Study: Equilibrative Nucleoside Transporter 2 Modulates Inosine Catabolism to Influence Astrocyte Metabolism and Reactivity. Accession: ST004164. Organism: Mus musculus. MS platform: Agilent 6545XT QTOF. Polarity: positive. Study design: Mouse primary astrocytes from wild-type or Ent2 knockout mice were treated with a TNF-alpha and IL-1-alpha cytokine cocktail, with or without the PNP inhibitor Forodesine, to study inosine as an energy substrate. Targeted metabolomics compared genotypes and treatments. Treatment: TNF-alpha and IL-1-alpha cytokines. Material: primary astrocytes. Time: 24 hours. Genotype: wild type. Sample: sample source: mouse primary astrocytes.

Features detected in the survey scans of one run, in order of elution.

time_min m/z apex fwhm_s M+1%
7.35 195.138 3.3e2 16 -
7.35 235.060 3.1e2 2 -
7.35 94.065 3.1e2 3 -
7.35 180.102 2.4e2 3 -
7.36 299.207 4.0e2 6 -
7.36 375.097 3.3e2 6 -
7.37 157.169 3.2e2 11 -
7.37 156.149 2.7e2 6 -
7.38 391.284 3.1e2 16 -
7.38 99.099 3.1e2 7 -
7.38 320.873 2.7e2 4 -
7.39 413.265 3.7e2 24 -
7.40 124.076 4.9e2 13 -
7.40 195.122 3.4e2 7 -
7.41 109.064 5.0e2 31 -
7.42 425.362 3.8e2 26 -
7.42 111.080 4.9e2 4 -
7.42 427.376 3.6e2 23 -
7.42 156.961 3.4e2 2 -
7.42 202.105 3.3e2 5 -
7.43 81.913 5.6e2 8 -
7.44 706.654 4.6e2 4 -
7.44 94.065 2.8e2 3 -
7.45 706.369 1.0e3 4 -
7.45 705.939 1.0e3 4 -
7.45 988.512 6.9e2 4 -
7.45 617.698 3.9e2 2 -
7.45 205.035 3.5e2 37 -
7.45 144.102 3.1e2 2 -
7.46 617.823 1.1e3 5 57
7.46 618.199 1.1e3 4 -
7.46 988.312 8.4e2 3 -
7.46 823.428 8.0e2 4 112
7.46 988.111 6.7e2 4 -
7.46 706.512 5.9e2 4 -
7.46 987.909 5.2e2 4 -
7.46 147.169 4.3e2 8 -
7.46 139.094 3.3e2 10 -
7.47 823.259 3.7e2 2 -
7.47 618.450 3.2e2 4 -
